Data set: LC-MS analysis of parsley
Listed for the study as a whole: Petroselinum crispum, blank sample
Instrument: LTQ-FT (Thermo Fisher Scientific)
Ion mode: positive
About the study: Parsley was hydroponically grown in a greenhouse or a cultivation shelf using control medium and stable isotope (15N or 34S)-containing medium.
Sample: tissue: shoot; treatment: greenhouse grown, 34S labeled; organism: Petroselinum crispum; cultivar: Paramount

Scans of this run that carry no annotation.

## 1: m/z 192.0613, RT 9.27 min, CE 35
strong (>30%): 150.942 163.907 171.091 174.071 179.809
medium (5-30%): 109.012 119.031 136.145 146.041 147.075 148.057 150.046 160.173 187.121

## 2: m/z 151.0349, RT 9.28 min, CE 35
strong (>30%): 109.913
weak (<5%): 127.878

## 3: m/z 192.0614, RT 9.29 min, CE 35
strong (>30%): 170.952
medium (5-30%): 119.000 121.137 129.091 146.054 148.979 151.135 164.060 174.047 176.995 179.830 182.086
weak (<5%): 136.097 173.123

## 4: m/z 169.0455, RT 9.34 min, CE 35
strong (>30%): 127.932
medium (5-30%): 145.857

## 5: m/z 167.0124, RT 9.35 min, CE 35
strong (>30%): 125.954

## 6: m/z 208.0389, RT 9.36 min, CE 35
strong (>30%): 161.972 166.966
medium (5-30%): 131.141 148.833 151.133 184.808 187.042 190.026
weak (<5%): 133.110 164.016 189.231 196.063

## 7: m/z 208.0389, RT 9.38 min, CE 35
strong (>30%): 167.002
medium (5-30%): 131.094 151.050 152.022 161.872 180.129 184.886 186.996 189.880

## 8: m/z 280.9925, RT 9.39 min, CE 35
strong (>30%): 241.990
medium (5-30%): 259.770 265.231

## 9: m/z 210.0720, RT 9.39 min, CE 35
strong (>30%): 164.007 169.032 192.053 197.956
medium (5-30%): 149.956 166.053 178.130 182.138 186.835 191.247 193.141 195.080 200.965
weak (<5%): 150.938

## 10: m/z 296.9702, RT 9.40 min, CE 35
strong (>30%): 183.015
medium (5-30%): 200.894 250.970 255.933

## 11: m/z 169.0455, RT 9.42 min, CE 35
strong (>30%): 127.882
medium (5-30%): 145.860

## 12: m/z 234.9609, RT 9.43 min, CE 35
strong (>30%): 179.099 189.030 217.130
medium (5-30%): 104.999 129.991 131.034 146.905 188.117 191.001 205.072 207.024 214.182 216.226 234.958

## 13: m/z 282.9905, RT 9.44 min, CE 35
strong (>30%): 242.027
medium (5-30%): 237.015 259.720 265.182

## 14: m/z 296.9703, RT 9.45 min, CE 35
strong (>30%): 182.861
medium (5-30%): 200.788 251.209

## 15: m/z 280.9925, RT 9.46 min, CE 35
strong (>30%): 241.912
medium (5-30%): 237.112 247.204 259.720 265.225

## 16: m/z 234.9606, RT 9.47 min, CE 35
strong (>30%): 179.094 188.998 217.113
medium (5-30%): 121.989 130.986 136.837 147.001 188.212 190.955 207.086 216.096
weak (<5%): 130.034 149.109 173.949

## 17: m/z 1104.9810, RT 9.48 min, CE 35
strong (>30%): 990.882
medium (5-30%): 639.204

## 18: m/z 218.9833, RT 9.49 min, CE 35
strong (>30%): 172.930 174.884
medium (5-30%): 191.009 200.974
weak (<5%): 145.004 158.860 207.037

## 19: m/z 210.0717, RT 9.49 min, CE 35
strong (>30%): 168.917 192.040
medium (5-30%): 124.110 150.979 163.951 166.168 182.033 186.983 189.012 193.090 195.105 198.125

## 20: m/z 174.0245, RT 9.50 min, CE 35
strong (>30%): 128.021 144.184 153.061 155.963 161.821
medium (5-30%): 59.913 97.025 113.964 129.896 131.164 132.174 132.962 145.139 165.097

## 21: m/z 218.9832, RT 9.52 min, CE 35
strong (>30%): 173.065 174.899 190.902
medium (5-30%): 200.901
weak (<5%): 203.152 205.102

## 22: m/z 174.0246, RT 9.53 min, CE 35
strong (>30%): 127.975 153.170 161.947 165.041
medium (5-30%): 59.978 116.097 126.928 130.013 131.053 132.916 145.144 154.129 155.976 163.063

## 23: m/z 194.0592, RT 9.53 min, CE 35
strong (>30%): 152.819 163.145 165.067 173.071 176.144 179.084 181.975
medium (5-30%): 109.027 133.066 146.939 150.998 166.052 167.042 173.836

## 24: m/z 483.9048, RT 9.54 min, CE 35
strong (>30%): 368.834 369.897 370.905
medium (5-30%): 353.251 353.991 354.996 371.904 372.894 386.739 387.767 388.832 456.040
weak (<5%): 409.913 438.182

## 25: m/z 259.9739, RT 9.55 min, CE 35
strong (>30%): 201.000
medium (5-30%): 213.130 214.010 218.929

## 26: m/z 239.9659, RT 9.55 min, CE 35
strong (>30%): 198.920
medium (5-30%): 216.800

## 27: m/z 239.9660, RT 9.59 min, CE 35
strong (>30%): 198.929
medium (5-30%): 216.671

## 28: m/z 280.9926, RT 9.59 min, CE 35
strong (>30%): 236.060 240.956
medium (5-30%): 180.165 198.982 223.063 224.054 224.749 235.120 238.101 254.025 258.822 263.195 264.030
weak (<5%): 128.058

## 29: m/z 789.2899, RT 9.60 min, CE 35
strong (>30%): 673.729 674.731 675.888 742.768
medium (5-30%): 560.419 672.700 744.197 759.560

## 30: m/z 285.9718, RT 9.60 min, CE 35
strong (>30%): 239.976 257.888
medium (5-30%): 239.244 243.133 244.105 244.970 267.050
weak (<5%): 256.807 270.098
